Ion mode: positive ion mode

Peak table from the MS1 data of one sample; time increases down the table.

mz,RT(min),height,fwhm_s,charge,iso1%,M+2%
141.963,14.38,2.4e1,10,-,-,-
506.267,14.38,1.5e1,5,-,-,-
377.342,14.38,8.1e0,8,-,-,-
338.345,14.38,7.1e0,4,-,-,-
274.906,14.38,6.1e0,5,-,-,-
140.473,14.38,4.1e0,4,-,-,-
537.209,14.39,1.2e1,4,-,-,-
641.125,14.39,1.0e1,6,-,-,-
608.603,14.39,7.1e0,4,-,-,-
110.021,14.40,2.1e1,5,-,-,-
606.612,14.40,9.1e0,6,-,-,-
688.149,14.41,7.1e0,5,-,-,-
185.993,14.41,6.1e0,5,-,-,-
102.510,14.41,5.1e0,7,-,-,-
144.991,14.42,1.7e1,10,-,-,-
146.988,14.42,8.1e0,5,-,-,-
247.892,14.42,5.1e0,6,-,-,-
223.994,14.43,3.4e1,4,-,-,-
485.306,14.43,1.8e1,17,-,-,-
562.548,14.43,8.9e0,5,-,-,-
449.261,14.43,1.7e1,5,-,-,-
165.990,14.43,1.7e1,3,-,-,-
101.011,14.43,1.0e1,4,-,-,-
550.542,14.43,8.1e0,3,-,-,-
623.628,14.43,7.1e0,3,-,-,-
467.279,14.44,2.5e1,7,-,-,-
594.602,14.44,8.1e0,4,-,-,-
142.997,14.45,1.6e1,6,-,-,-
530.477,14.45,7.1e0,3,-,-,-
795.579,14.45,4.1e0,4,-,-,-
223.999,14.46,3.1e1,4,-,-,-
290.617,14.46,1.7e1,7,-,-,-
137.970,14.46,1.0e1,5,-,-,-
112.118,14.46,4.1e0,4,-,-,-
302.986,14.47,2.0e1,14,-,-,-
157.002,14.47,9.1e0,6,-,-,-
570.454,14.47,5.1e0,4,-,-,-
111.916,14.47,4.1e0,3,-,-,-
171.156,14.48,4.1e0,6,-,-,-
149.030,14.49,1.0e1,5,-,-,-
433.250,14.49,7.1e0,6,-,-,-
622.657,14.49,6.1e0,5,-,-,-
141.992,14.49,2.8e1,4,-,-,-
284.926,14.49,2.2e1,3,-,-,-
582.584,14.50,8.1e0,4,-,-,-
580.596,14.51,1.8e1,3,-,-,-
576.555,14.51,1.2e1,4,-,-,-
185.995,14.51,6.1e0,6,-,-,-
492.468,14.52,1.2e1,6,-,-,-
592.584,14.53,1.1e1,5,-,-,-
537.208,14.53,1.0e1,5,-,-,-
113.523,14.53,7.0e0,5,-,-,-
484.287,14.53,6.1e0,5,-,-,-
110.024,14.54,2.1e1,16,-,-,-
113.966,14.54,1.7e1,3,-,-,-
538.544,14.54,1.4e1,6,-,-,-
102.131,14.54,1.4e1,14,-,-,-
647.639,14.54,4.1e0,5,-,-,-
541.205,14.54,4.0e1,4,-,-,-
590.569,14.54,1.2e1,6,-,-,-
304.972,14.54,6.2e0,5,-,-,-
114.017,14.55,1.2e1,13,-,-,-
101.076,14.56,2.9e1,7,-,-,-
117.965,14.56,1.1e1,6,-,-,-
506.276,14.56,9.0e0,4,-,-,-
578.217,14.57,1.1e1,4,-,-,-
468.277,14.57,6.1e0,6,-,-,-
448.272,14.58,4.1e1,5,-,-,-
594.621,14.59,1.5e1,4,-,-,-
101.512,14.59,1.5e1,11,-,-,-
470.489,14.59,9.1e0,6,-,-,-
270.109,14.60,3.4e1,4,-,-,-
256.275,14.60,3.3e1,8,-,-,-
658.667,14.60,5.1e0,4,-,-,-
223.997,14.60,3.1e1,6,-,-,-
468.476,14.60,1.9e1,4,-,-,-
622.643,14.60,1.4e1,7,-,-,-
165.997,14.60,1.1e1,4,-,-,-
145.963,14.61,2.6e1,11,-,-,-
639.140,14.61,1.7e1,6,-,-,-
113.972,14.61,1.4e1,6,-,-,-
224.001,14.62,3.4e1,5,-,-,-
271.104,14.62,2.2e1,9,-,-,-
178.997,14.62,1.2e1,5,-,-,-
616.590,14.62,1.0e1,4,-,-,-
257.272,14.62,8.4e0,6,-,-,-
157.002,14.63,1.3e1,4,-,-,-
590.579,14.63,1.3e1,4,-,-,-
688.689,14.63,7.1e0,7,-,-,-
660.644,14.63,5.1e0,6,-,-,-
440.430,14.63,4.1e0,4,-,-,-
485.297,14.64,1.6e1,8,-,-,-
566.565,14.64,1.5e1,4,-,-,-
524.527,14.64,1.2e1,3,-,-,-
630.614,14.64,1.1e1,5,-,-,-
472.506,14.64,4.1e0,5,-,-,-
466.276,14.65,4.3e1,6,-,-,-
144.991,14.65,2.4e1,5,-,-,-
532.508,14.65,1.1e1,6,-,-,-
466.452,14.65,1.3e1,6,-,-,-
